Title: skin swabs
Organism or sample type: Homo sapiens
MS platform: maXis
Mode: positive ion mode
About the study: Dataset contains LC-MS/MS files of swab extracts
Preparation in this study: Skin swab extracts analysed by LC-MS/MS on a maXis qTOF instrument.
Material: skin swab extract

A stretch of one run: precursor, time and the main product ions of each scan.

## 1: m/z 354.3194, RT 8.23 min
[77.0062, 3]
[99.0655, 8]
[111.0644, 4]
[113.0772, 5]
[122.0747, 3]
[129.0736, 6]
[295.2823, 3]
[295.2961, 3]
[313.2918, 14]
[314.2932, 5]
[315.2918, 3]
[331.3033, 51]
[332.3071, 22]
[354.3190, 100]

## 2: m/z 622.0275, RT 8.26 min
[177.1133, 11]
[204.1826, 9]
[245.1555, 9]
[257.2430, 9]
[269.9997, 9]
[287.6831, 10]
[387.2191, 9]
[477.9866, 13]
[618.9384, 11]
[619.4234, 44]
[619.9261, 50]
[620.2562, 9]
[620.4162, 46]
[622.0285, 100]

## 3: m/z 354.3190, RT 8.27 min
[101.0403, 3]
[113.0819, 7]
[130.1487, 3]
[145.1052, 5]
[147.0844, 3]
[153.1638, 3]
[295.2892, 4]
[296.2934, 4]
[313.2919, 22]
[314.2910, 3]
[331.3017, 62]
[332.3038, 17]
[336.3054, 3]
[354.3181, 100]

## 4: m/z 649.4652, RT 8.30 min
[82.9489, 4]
[97.0888, 4]
[101.0613, 14]
[115.1116, 4]
[207.1272, 4]
[216.9214, 3]
[229.1137, 4]
[318.1277, 3]
[371.2537, 4]
[429.2893, 3]
[545.4047, 4]
[554.3670, 3]
[646.4913, 4]
[649.4654, 100]

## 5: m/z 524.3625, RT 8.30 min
[82.9453, 4]
[89.0597, 4]
[115.1128, 5]
[117.0880, 5]
[173.1505, 6]
[214.1658, 5]
[232.1264, 11]
[265.1627, 4]
[324.9815, 4]
[477.8631, 4]
[503.4209, 4]
[522.5601, 4]
[522.5972, 10]
[524.3625, 100]

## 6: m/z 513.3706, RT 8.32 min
[82.9476, 33]
[102.0699, 39]
[115.1085, 87]
[133.0836, 51]
[173.1537, 100]
[174.1561, 43]
[214.1534, 46]
[291.2169, 31]
[301.2154, 34]
[347.2769, 47]
[431.3013, 32]
[488.3362, 32]
[510.3376, 35]
[511.3530, 51]

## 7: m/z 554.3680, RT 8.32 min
[89.0647, 6]
[97.1034, 10]
[98.9869, 8]
[103.0676, 6]
[199.1199, 10]
[300.1086, 7]
[342.3418, 6]
[529.3914, 6]
[551.6113, 14]
[551.8848, 8]
[552.0240, 9]
[552.4067, 7]
[552.6479, 7]
[554.3707, 100]

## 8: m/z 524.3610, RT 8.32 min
[115.1166, 5]
[133.0877, 3]
[166.0899, 5]
[173.1567, 8]
[174.1587, 3]
[229.1020, 3]
[325.2722, 4]
[381.3315, 3]
[387.2713, 3]
[407.3213, 3]
[484.9861, 4]
[508.4715, 4]
[514.3664, 4]
[524.3638, 100]

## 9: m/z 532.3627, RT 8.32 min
[90.0628, 5]
[115.1121, 6]
[117.0930, 5]
[133.0889, 6]
[154.1663, 4]
[194.1233, 5]
[217.0959, 4]
[255.1423, 3]
[327.8337, 3]
[360.2801, 5]
[502.3425, 5]
[510.8230, 4]
[529.4043, 9]
[532.3611, 100]

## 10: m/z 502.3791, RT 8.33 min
[97.1289, 26]
[115.1094, 60]
[116.0734, 13]
[117.0912, 100]
[121.8312, 14]
[173.1606, 18]
[175.1284, 33]
[175.1474, 15]
[232.1993, 12]
[233.1735, 54]
[291.1320, 14]
[367.2596, 11]
[483.3494, 15]
[500.3532, 11]

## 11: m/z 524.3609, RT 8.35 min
[89.0586, 8]
[117.0907, 4]
[134.0919, 5]
[145.1243, 3]
[173.1509, 8]
[185.1413, 4]
[214.1551, 4]
[233.1744, 5]
[270.1189, 4]
[290.2441, 4]
[447.2661, 3]
[507.4071, 3]
[522.6042, 4]
[524.3597, 100]

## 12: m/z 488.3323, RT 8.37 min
[133.0840, 59]
[133.1056, 62]
[135.1475, 67]
[141.1684, 62]
[150.1272, 54]
[217.0971, 96]
[228.1251, 100]
[231.1523, 70]
[318.9434, 55]
[351.2079, 51]
[373.3336, 56]
[401.7248, 46]
[430.6915, 63]
[474.3270, 47]

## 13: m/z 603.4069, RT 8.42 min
[99.0801, 9]
[101.0888, 10]
[157.1218, 7]
[214.1620, 6]
[249.0864, 6]
[255.1577, 9]
[261.2098, 6]
[307.2164, 6]
[347.9756, 6]
[545.3929, 5]
[582.8896, 6]
[600.3989, 8]
[601.4647, 44]
[603.4082, 100]

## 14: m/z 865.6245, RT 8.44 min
[313.7638, 13]
[329.1683, 16]
[409.2952, 18]
[413.2802, 12]
[497.3199, 14]
[652.6818, 14]
[658.1132, 15]
[679.8649, 13]
[778.8843, 17]
[851.2274, 13]
[863.5526, 18]
[863.6152, 15]
[863.6697, 17]
[865.6346, 100]

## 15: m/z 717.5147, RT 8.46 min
[115.0777, 55]
[117.0949, 53]
[243.1633, 45]
[273.1887, 88]
[331.2153, 44]
[389.2637, 100]
[445.2807, 39]
[447.3031, 41]
[505.3275, 54]
[517.0721, 38]
[563.3739, 60]
[621.4048, 69]
[714.9727, 49]
[715.4741, 59]

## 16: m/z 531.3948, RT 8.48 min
[115.1148, 64]
[117.0908, 100]
[118.0941, 46]
[156.1392, 30]
[173.1241, 33]
[173.1543, 58]
[175.1337, 64]
[291.2205, 56]
[292.1992, 30]
[316.7899, 35]
[319.2446, 33]
[407.3000, 32]
[437.3478, 30]
[490.0512, 51]

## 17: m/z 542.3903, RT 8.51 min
[81.0302, 17]
[101.0939, 22]
[115.1122, 66]
[117.0932, 59]
[173.1529, 100]
[174.1553, 24]
[185.1348, 31]
[214.1569, 25]
[231.1962, 38]
[289.2314, 20]
[369.2614, 18]
[371.2434, 31]
[429.2843, 24]
[485.3422, 18]

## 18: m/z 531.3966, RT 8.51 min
[108.0847, 13]
[115.1114, 53]
[117.0903, 96]
[118.0959, 11]
[173.1551, 89]
[175.1329, 100]
[231.1594, 19]
[233.1755, 52]
[234.1737, 13]
[275.2158, 12]
[291.2207, 15]
[349.2621, 11]
[415.1242, 11]
[529.4050, 16]

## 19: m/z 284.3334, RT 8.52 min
[162.0920, 36]
[164.9244, 50]
[202.8631, 8]
[225.1785, 44]
[228.1190, 100]
[243.8812, 43]
[244.9818, 15]

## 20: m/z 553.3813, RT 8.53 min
[98.1070, 2]
[173.1576, 4]
[231.2000, 2]
[253.1432, 1]
[280.1786, 2]
[283.2816, 2]
[289.2365, 2]
[313.2883, 2]
[347.2821, 3]
[546.3630, 1]
[550.6234, 5]
[551.4086, 1]
[551.6253, 5]
[553.3810, 100]

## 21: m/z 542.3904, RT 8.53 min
[81.0326, 19]
[115.1117, 34]
[117.0927, 51]
[173.1546, 100]
[175.1329, 19]
[214.1524, 23]
[231.2015, 42]
[234.1900, 17]
[243.1762, 17]
[255.1534, 16]
[272.1887, 15]
[322.2495, 14]
[347.2787, 26]
[445.3247, 19]

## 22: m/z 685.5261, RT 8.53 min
[115.0774, 9]
[117.0896, 6]
[135.0849, 6]
[175.1333, 10]
[261.2198, 100]
[262.2269, 16]
[301.2508, 5]
[309.2049, 8]
[319.2631, 76]
[377.3132, 8]
[493.4055, 7]
[551.4315, 7]
[683.4302, 5]
[685.5236, 18]

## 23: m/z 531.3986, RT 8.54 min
[103.0616, 10]
[115.1124, 46]
[116.0795, 8]
[117.0906, 100]
[159.1505, 8]
[173.1191, 12]
[173.1540, 33]
[175.1330, 40]
[176.1360, 17]
[231.1615, 12]
[233.1745, 17]
[234.1915, 8]
[291.2224, 20]
[407.3062, 8]

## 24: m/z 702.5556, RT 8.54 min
[134.0905, 13]
[200.1236, 16]
[261.2222, 100]
[262.2323, 17]
[309.2062, 13]
[319.2563, 14]
[387.2412, 11]
[474.7571, 13]
[493.3828, 12]
[699.4781, 35]
[699.9808, 43]
[700.4235, 13]
[700.4769, 19]
[702.5471, 57]

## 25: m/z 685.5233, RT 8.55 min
[115.0740, 6]
[123.0791, 5]
[135.0811, 9]
[193.1172, 9]
[216.1322, 7]
[259.2025, 6]
[261.2214, 100]
[262.2220, 21]
[309.2068, 12]
[319.2654, 40]
[320.2644, 10]
[378.3073, 7]
[610.5468, 7]
[685.5256, 16]

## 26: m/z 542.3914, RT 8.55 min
[81.0329, 40]
[111.0771, 38]
[115.1108, 40]
[173.1530, 100]
[214.1559, 43]
[231.1962, 50]
[252.8203, 27]
[289.2331, 50]
[302.7033, 31]
[313.2018, 32]
[329.2390, 40]
[387.2627, 25]
[429.2836, 39]
[445.3071, 31]

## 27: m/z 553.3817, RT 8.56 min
[89.0610, 4]
[115.1121, 4]
[160.0879, 4]
[243.1825, 6]
[258.8200, 5]
[282.9148, 3]
[330.2369, 4]
[385.2542, 4]
[487.3156, 4]
[550.6254, 11]
[550.6596, 6]
[550.9030, 4]
[551.6302, 13]
[553.3809, 100]

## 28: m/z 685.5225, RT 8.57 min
[127.1460, 18]
[163.1142, 39]
[175.1282, 17]
[177.1290, 14]
[193.1215, 17]
[251.1849, 17]
[261.2178, 100]
[262.2274, 48]
[305.0742, 14]
[319.2631, 62]
[320.2707, 18]
[377.3116, 18]
[565.2490, 15]
[685.5255, 28]

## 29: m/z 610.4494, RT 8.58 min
[99.0812, 84]
[115.0753, 41]
[117.0894, 58]
[118.0967, 24]
[144.9971, 22]
[157.1252, 100]
[175.1376, 41]
[233.1747, 25]
[240.1365, 21]
[283.2988, 21]
[328.3568, 20]
[440.8442, 24]
[565.5540, 20]
[566.5660, 46]

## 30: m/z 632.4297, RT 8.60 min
[157.1266, 6]
[200.8609, 4]
[215.1645, 3]
[242.1513, 3]
[259.9514, 3]
[294.1955, 4]
[319.2404, 4]
[322.2258, 3]
[365.2482, 3]
[375.0814, 3]
[565.5790, 3]
[621.4563, 4]
[629.4033, 4]
[632.4295, 100]

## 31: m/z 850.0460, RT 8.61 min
[101.0565, 16]
[131.1049, 14]
[190.9088, 12]
[261.2376, 13]
[284.1112, 12]
[431.9558, 11]
[557.6209, 13]
[563.9722, 14]
[627.4235, 13]
[691.9498, 11]
[808.0023, 100]
[808.9924, 48]
[818.2181, 13]
[847.5682, 11]

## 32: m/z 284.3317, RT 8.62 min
[80.9486, 25]
[126.9656, 25]
[179.1765, 14]
[186.8690, 12]
[215.8858, 13]
[223.2077, 23]
[240.2363, 24]
[243.8826, 17]
[247.2355, 20]
[261.8973, 13]
[265.2203, 14]
[267.2630, 12]
[284.3318, 100]

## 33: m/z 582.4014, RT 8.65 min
[87.0798, 4]
[173.1536, 5]
[175.1288, 4]
[214.1537, 5]
[223.0613, 4]
[243.1746, 4]
[249.2045, 4]
[290.2390, 4]
[372.2456, 4]
[402.0760, 5]
[479.3640, 4]
[579.6661, 11]
[579.9375, 5]
[582.4029, 100]

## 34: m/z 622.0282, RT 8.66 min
[101.0953, 8]
[103.0751, 12]
[150.1257, 8]
[191.9064, 8]
[269.7184, 8]
[272.9347, 13]
[310.7308, 9]
[373.9683, 9]
[393.9696, 8]
[413.9763, 8]
[415.9655, 8]
[451.4035, 8]
[477.9521, 8]
[622.0260, 100]

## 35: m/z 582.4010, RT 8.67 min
[115.0922, 2]
[117.0915, 4]
[161.1166, 2]
[173.1606, 4]
[175.1346, 2]
[255.0617, 2]
[272.6949, 3]
[289.1554, 3]
[428.9767, 2]
[579.6514, 5]
[579.9185, 4]
[580.4421, 2]
[580.6707, 2]
[582.4018, 100]

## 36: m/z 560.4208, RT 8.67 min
[99.0846, 22]
[101.0703, 18]
[115.0708, 17]
[115.1118, 46]
[117.0898, 100]
[173.1162, 16]
[173.1543, 81]
[175.1292, 42]
[231.1958, 35]
[232.1836, 14]
[233.1761, 42]
[250.1768, 13]
[291.2189, 17]
[407.2949, 14]

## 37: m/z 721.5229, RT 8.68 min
[101.0596, 6]
[127.0871, 8]
[140.0639, 6]
[147.0506, 8]
[186.0794, 6]
[200.0639, 7]
[243.1252, 7]
[361.9514, 5]
[386.0129, 6]
[495.2496, 5]
[538.4087, 5]
[691.4745, 5]
[718.1211, 6]
[721.5240, 100]

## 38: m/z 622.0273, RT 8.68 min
[81.0368, 13]
[117.0911, 7]
[133.0854, 11]
[177.1737, 7]
[227.9295, 16]
[229.9232, 9]
[248.9123, 7]
[269.9401, 8]
[270.9918, 8]
[290.9243, 7]
[415.9758, 7]
[475.9962, 7]
[540.0081, 17]
[622.0324, 100]

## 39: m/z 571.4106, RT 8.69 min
[81.0315, 11]
[99.0818, 10]
[115.1126, 41]
[117.0904, 33]
[173.1540, 100]
[197.1189, 14]
[214.1558, 16]
[231.1915, 28]
[233.1777, 11]
[289.2374, 27]
[369.2588, 22]
[371.2475, 27]
[427.3008, 10]
[485.3484, 11]

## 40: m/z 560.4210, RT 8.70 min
[115.0759, 8]
[115.1110, 57]
[117.0918, 64]
[118.0931, 11]
[137.1065, 8]
[158.1207, 12]
[173.1557, 42]
[175.1338, 100]
[233.1759, 33]
[234.1767, 12]
[237.1201, 7]
[291.2175, 20]
[349.2530, 13]
[407.3162, 8]

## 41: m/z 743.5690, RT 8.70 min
[117.0897, 8]
[149.1012, 8]
[164.1485, 8]
[175.1308, 15]
[193.1195, 12]
[235.1688, 8]
[261.2230, 100]
[262.2286, 20]
[309.2122, 15]
[319.2603, 48]
[349.2614, 9]
[378.3189, 9]
[435.3498, 19]
[743.5745, 20]

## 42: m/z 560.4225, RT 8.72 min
[115.1121, 63]
[117.0910, 100]
[117.1194, 9]
[157.1481, 12]
[173.1550, 53]
[174.2117, 11]
[175.1358, 68]
[219.1812, 8]
[233.1753, 27]
[349.2610, 18]
[516.0217, 10]
[557.4414, 20]
[557.4773, 9]
[557.9383, 8]

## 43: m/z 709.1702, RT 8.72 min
[197.1054, 13]
[213.2264, 17]
[215.0968, 12]
[217.1415, 13]
[400.9556, 12]
[433.1481, 15]
[507.3083, 15]
[652.8662, 14]
[679.4733, 15]
[706.4896, 17]
[706.9850, 26]
[707.1659, 100]
[707.4909, 14]
[709.1656, 73]

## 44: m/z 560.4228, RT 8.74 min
[101.0931, 15]
[115.0764, 11]
[115.1139, 11]
[115.1345, 8]
[116.1184, 13]
[117.0904, 100]
[173.1532, 53]
[174.1447, 8]
[175.1330, 87]
[224.1284, 8]
[231.2009, 10]
[233.1802, 38]
[282.2738, 8]
[349.2578, 11]

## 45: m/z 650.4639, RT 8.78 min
[80.9506, 15]
[102.0612, 17]
[157.1247, 100]
[158.1213, 14]
[215.1619, 29]
[273.2055, 17]
[332.2536, 18]
[447.3380, 20]
[483.8090, 15]
[503.8200, 17]
[546.8873, 16]
[585.3978, 17]
[647.4238, 30]
[647.9082, 18]

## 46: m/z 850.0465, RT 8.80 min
[235.9810, 8]
[258.9621, 9]
[324.9810, 8]
[339.9303, 7]
[412.8027, 8]
[412.9314, 10]
[563.9692, 8]
[596.3270, 7]
[641.3790, 9]
[675.9794, 7]
[764.9996, 8]
[807.9921, 100]
[809.0116, 23]
[850.0497, 33]

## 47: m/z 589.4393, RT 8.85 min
[115.1114, 68]
[117.0897, 91]
[163.1163, 20]
[173.1544, 100]
[175.1342, 53]
[176.1453, 22]
[194.0816, 20]
[204.0730, 21]
[231.2114, 19]
[233.1691, 40]
[250.1633, 25]
[271.2583, 27]
[291.2212, 28]
[587.5436, 48]

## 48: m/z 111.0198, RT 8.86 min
[110.0416, 16]
[110.0720, 100]
[111.0501, 8]
[111.0733, 13]
[111.0872, 25]

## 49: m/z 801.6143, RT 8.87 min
[101.0985, 27]
[117.1029, 14]
[193.1188, 15]
[233.1780, 32]
[259.2116, 15]
[261.2215, 100]
[262.2217, 26]
[263.2298, 25]
[274.2059, 16]
[319.2627, 99]
[359.2388, 19]
[377.3091, 30]
[493.3802, 23]
[801.6060, 64]

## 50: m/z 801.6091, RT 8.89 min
[99.1163, 14]
[107.0493, 12]
[117.0940, 27]
[173.1413, 12]
[175.1356, 15]
[261.2229, 100]
[301.2533, 17]
[319.2651, 24]
[320.2665, 21]
[329.2118, 14]
[329.2751, 14]
[377.2997, 14]
[493.3865, 19]
[511.3337, 13]

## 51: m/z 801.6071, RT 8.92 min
[107.0513, 19]
[117.0916, 68]
[193.1221, 18]
[221.1561, 22]
[233.1722, 26]
[261.2176, 100]
[262.2220, 34]
[302.2541, 22]
[377.3006, 37]
[435.3462, 23]
[493.3757, 18]
[567.9043, 20]
[636.1832, 21]
[684.9786, 21]

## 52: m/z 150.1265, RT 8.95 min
[91.0515, 28]
[150.1266, 100]

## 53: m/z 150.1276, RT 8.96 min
[91.0516, 43]
[150.1280, 100]

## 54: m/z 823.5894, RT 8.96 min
[117.0875, 8]
[127.0900, 7]
[175.1361, 7]
[227.2018, 42]
[242.0611, 8]
[271.2356, 10]
[505.3153, 8]
[656.4403, 8]
[662.9655, 7]
[770.8542, 8]
[820.6070, 7]
[820.8389, 8]
[821.5616, 7]
[823.5876, 100]

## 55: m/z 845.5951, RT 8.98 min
[101.0607, 2]
[147.1146, 2]
[192.1440, 2]
[227.2000, 6]
[233.1770, 3]
[337.9034, 3]
[418.3980, 2]
[560.1161, 2]
[645.4172, 4]
[646.4554, 2]
[675.5485, 2]
[808.0245, 2]
[842.5529, 2]
[845.5961, 100]

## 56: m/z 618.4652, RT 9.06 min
[101.0950, 33]
[115.0771, 17]
[115.1113, 73]
[117.0938, 100]
[118.0955, 14]
[173.1551, 69]
[175.1320, 95]
[231.1948, 21]
[233.1764, 62]
[291.2143, 13]
[347.2722, 15]
[349.2577, 27]
[425.3266, 16]
[465.3428, 13]

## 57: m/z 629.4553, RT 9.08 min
[97.1045, 17]
[115.1112, 100]
[117.0909, 60]
[173.1541, 71]
[185.1363, 15]
[231.1931, 60]
[232.2025, 16]
[233.1774, 13]
[243.1739, 36]
[252.1885, 15]
[272.1970, 28]
[289.2307, 15]
[298.7369, 14]
[347.2804, 22]

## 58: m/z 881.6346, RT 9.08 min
[117.0939, 4]
[136.0810, 4]
[189.0819, 3]
[254.0496, 4]
[482.7473, 6]
[487.2894, 4]
[531.3538, 4]
[571.0698, 3]
[640.9420, 5]
[714.5333, 3]
[795.5186, 3]
[796.5602, 4]
[880.1003, 3]
[881.6290, 100]

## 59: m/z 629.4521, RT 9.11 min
[81.0323, 31]
[101.0931, 25]
[115.1126, 100]
[117.0909, 38]
[173.1544, 90]
[175.1352, 26]
[214.1533, 62]
[231.1930, 52]
[233.1740, 70]
[255.1514, 17]
[272.1924, 24]
[301.2240, 26]
[347.2839, 17]
[371.2472, 17]

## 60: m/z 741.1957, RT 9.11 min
[239.0946, 26]
[281.0497, 62]
[283.0530, 28]
[299.0600, 60]
[300.0620, 39]
[301.0571, 32]
[341.0155, 22]
[359.0289, 46]
[415.0338, 27]
[429.0887, 53]
[430.0923, 28]
[503.1046, 100]
[504.1030, 58]
[505.1060, 34]

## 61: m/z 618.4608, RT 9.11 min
[115.0762, 24]
[115.1119, 56]
[117.0906, 100]
[159.1364, 18]
[173.1555, 69]
[174.1547, 17]
[175.1326, 78]
[231.1989, 29]
[233.1758, 36]
[291.2041, 16]
[349.2664, 18]
[407.2991, 17]
[415.9814, 18]
[539.9880, 16]

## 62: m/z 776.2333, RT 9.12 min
[223.0622, 42]
[265.0190, 20]
[297.0914, 24]
[299.0590, 39]
[355.0711, 100]
[357.0692, 37]
[360.0271, 23]
[371.1003, 92]
[372.0961, 18]
[389.1020, 17]
[429.0779, 24]
[445.1365, 18]
[446.1243, 40]
[693.9958, 46]

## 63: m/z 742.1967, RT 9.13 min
[239.1071, 36]
[241.0941, 32]
[281.0528, 78]
[282.0532, 35]
[299.0616, 100]
[341.0122, 58]
[344.0115, 30]
[355.0699, 55]
[360.0252, 37]
[429.0886, 48]
[503.1075, 74]
[504.1107, 34]
[505.1019, 43]
[640.9213, 29]

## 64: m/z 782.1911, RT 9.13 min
[101.0589, 20]
[177.1208, 25]
[230.0354, 22]
[300.0678, 23]
[355.0698, 29]
[357.0598, 26]
[372.1009, 44]
[430.0840, 24]
[559.3844, 26]
[615.4639, 21]
[693.9836, 21]
[719.9881, 34]
[778.5519, 21]
[782.1799, 100]

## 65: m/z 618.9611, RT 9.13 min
[115.1113, 33]
[115.1305, 16]
[116.1157, 42]
[117.0914, 100]
[118.0944, 23]
[173.1535, 62]
[175.1334, 90]
[233.1709, 41]
[248.9166, 17]
[265.9557, 19]
[310.0098, 14]
[425.3013, 18]
[451.0514, 14]
[540.0012, 13]

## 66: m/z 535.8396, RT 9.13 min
[201.8632, 17]
[281.2897, 41]
[282.2763, 100]
[291.8080, 21]
[294.1829, 18]
[299.3045, 21]
[318.7898, 63]
[319.8003, 16]
[336.8015, 29]
[379.7786, 30]
[408.7882, 72]
[453.7841, 38]
[471.7943, 45]
[489.8018, 54]

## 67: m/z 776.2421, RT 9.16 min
[95.0861, 28]
[115.0719, 26]
[177.1720, 27]
[267.0024, 39]
[281.0491, 36]
[285.0147, 55]
[297.0793, 34]
[299.0610, 63]
[317.9391, 32]
[355.0687, 35]
[371.0963, 100]
[430.0836, 25]
[445.1204, 33]
[693.9913, 42]

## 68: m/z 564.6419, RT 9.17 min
[113.1330, 1]
[145.1032, 2]
[175.1351, 4]
[227.2440, 2]
[228.1196, 6]
[238.8999, 1]
[282.2826, 3]
[309.2900, 2]
[389.2556, 1]
[409.2692, 1]
[466.7879, 1]
[521.7562, 1]
[527.4234, 1]
[564.6441, 100]

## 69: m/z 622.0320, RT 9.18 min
[116.1169, 6]
[215.1660, 7]
[228.1198, 13]
[244.9234, 7]
[289.9500, 8]
[297.9991, 6]
[306.0222, 8]
[345.2247, 6]
[393.9720, 8]
[408.3051, 7]
[457.9845, 7]
[491.7689, 7]
[539.9949, 16]
[622.0292, 100]

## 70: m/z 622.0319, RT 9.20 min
[228.1167, 11]
[228.9418, 11]
[274.9303, 9]
[290.0023, 8]
[318.9433, 10]
[349.9654, 8]
[391.9890, 8]
[417.1956, 8]
[461.2784, 9]
[478.0099, 9]
[540.0031, 9]
[619.4265, 20]
[619.4863, 12]
[622.0322, 100]

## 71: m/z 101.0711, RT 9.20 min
[100.9494, 16]
[101.0718, 100]

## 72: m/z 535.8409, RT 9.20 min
[272.8056, 18]
[282.2797, 100]
[283.2803, 15]
[299.3045, 21]
[318.8006, 26]
[319.8027, 15]
[381.8092, 18]
[406.7876, 15]
[408.7884, 38]
[426.7970, 15]
[453.7856, 27]
[471.8015, 22]
[487.8120, 21]
[489.8061, 18]

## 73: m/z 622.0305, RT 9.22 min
[115.9656, 7]
[117.0867, 10]
[174.0720, 10]
[208.9570, 8]
[247.0011, 9]
[289.9448, 8]
[306.1153, 12]
[308.9415, 11]
[313.2800, 7]
[343.3110, 8]
[452.3883, 8]
[476.4349, 11]
[540.0028, 10]
[622.0299, 100]

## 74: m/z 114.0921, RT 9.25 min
[97.2200, 4]
[114.0911, 100]

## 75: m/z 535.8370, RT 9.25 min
[274.8084, 31]
[282.2766, 67]
[283.2838, 28]
[318.7950, 40]
[363.7862, 44]
[381.8068, 23]
[408.7833, 22]
[424.8303, 25]
[453.7859, 81]
[471.7990, 54]
[487.8139, 23]
[489.8062, 100]
[494.8168, 41]
[512.8307, 28]

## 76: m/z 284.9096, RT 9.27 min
[80.9469, 58]
[124.1131, 37]
[188.0846, 36]
[193.8707, 47]
[217.8815, 68]
[228.1198, 47]
[233.8939, 47]
[234.9045, 38]
[243.8860, 94]
[244.8799, 42]
[254.2568, 38]
[261.9112, 35]
[263.8972, 100]
[279.9152, 38]

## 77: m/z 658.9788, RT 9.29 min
[81.0317, 24]
[101.0958, 19]
[115.1114, 65]
[117.0927, 13]
[159.1395, 17]
[173.1520, 100]
[214.1544, 31]
[215.1534, 14]
[231.1924, 15]
[233.1772, 25]
[243.1781, 16]
[272.1956, 13]
[347.2756, 18]
[543.3968, 15]

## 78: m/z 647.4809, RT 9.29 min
[101.0921, 17]
[115.1102, 69]
[117.0920, 100]
[118.0904, 10]
[133.0834, 9]
[173.1531, 69]
[175.1337, 98]
[176.1393, 16]
[217.1831, 11]
[231.1920, 17]
[233.1715, 23]
[291.2150, 16]
[407.2920, 11]
[566.8992, 10]

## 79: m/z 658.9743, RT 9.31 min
[81.0296, 28]
[115.1109, 85]
[117.0904, 42]
[173.1564, 100]
[175.1440, 13]
[214.1624, 15]
[271.7967, 15]
[292.2248, 13]
[301.2110, 17]
[347.2729, 18]
[371.2563, 13]
[387.2728, 20]
[430.2882, 20]
[445.3190, 16]

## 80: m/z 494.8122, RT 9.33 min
[110.1057, 45]
[246.8049, 33]
[251.1822, 45]
[316.7945, 39]
[317.7851, 43]
[318.8024, 61]
[363.7812, 79]
[402.0857, 35]
[419.4283, 32]
[453.7851, 70]
[472.8013, 34]
[487.8427, 38]
[489.8027, 100]
[489.8462, 36]

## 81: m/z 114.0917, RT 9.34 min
[97.0868, 14]
[114.0922, 100]

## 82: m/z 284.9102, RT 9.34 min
[126.9639, 25]
[184.9834, 31]
[193.8725, 41]
[199.8933, 32]
[202.8682, 58]
[215.8894, 77]
[216.8937, 31]
[217.1149, 37]
[223.0735, 32]
[224.1970, 25]
[228.1209, 100]
[243.8754, 58]
[283.2674, 32]
[284.9065, 49]

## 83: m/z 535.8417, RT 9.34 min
[281.2968, 38]
[282.2791, 70]
[299.3012, 22]
[318.7911, 42]
[363.7891, 47]
[408.7831, 33]
[426.7988, 33]
[453.7851, 35]
[471.7935, 100]
[472.7956, 17]
[489.8106, 86]
[490.8171, 28]
[494.8078, 21]
[512.8298, 29]

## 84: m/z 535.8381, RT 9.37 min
[246.8093, 27]
[274.8028, 49]
[282.2803, 100]
[299.0561, 22]
[318.7942, 36]
[319.7986, 33]
[379.8002, 24]
[408.7881, 74]
[426.7986, 21]
[453.7774, 44]
[471.7967, 64]
[489.8074, 68]
[494.8082, 35]
[512.8138, 25]

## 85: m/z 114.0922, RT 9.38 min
[114.0300, 14]
[114.0744, 14]
[114.0926, 100]
[114.2503, 5]

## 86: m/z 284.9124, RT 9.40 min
[85.0636, 28]
[125.0933, 28]
[186.1613, 33]
[202.8706, 53]
[226.1046, 44]
[228.1249, 66]
[230.8571, 34]
[232.8708, 32]
[233.9138, 30]
[243.8875, 63]
[257.0194, 33]
[259.9132, 30]
[261.8909, 100]
[263.9210, 30]

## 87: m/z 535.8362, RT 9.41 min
[273.7933, 25]
[282.2806, 77]
[283.2810, 30]
[318.7921, 29]
[319.7951, 42]
[363.7978, 27]
[381.8034, 32]
[408.7867, 50]
[453.7855, 89]
[469.7931, 25]
[471.7968, 100]
[489.8076, 88]
[512.8102, 39]
[518.4869, 27]

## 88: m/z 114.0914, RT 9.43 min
[75.9432, 13]
[114.0907, 100]

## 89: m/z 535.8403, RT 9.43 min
[173.8559, 24]
[273.7934, 35]
[274.7992, 64]
[282.2824, 89]
[299.3082, 26]
[316.7964, 36]
[318.7932, 99]
[336.8016, 28]
[363.7910, 62]
[408.7948, 56]
[453.7849, 52]
[454.8157, 27]
[471.7942, 100]
[489.8042, 42]

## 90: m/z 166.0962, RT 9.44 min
[125.0690, 100]

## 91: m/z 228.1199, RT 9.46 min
[100.9544, 7]
[109.0994, 9]
[139.9917, 7]
[144.9572, 11]
[163.9458, 8]
[184.0088, 11]
[193.1527, 7]
[200.9653, 2]
[228.1215, 100]
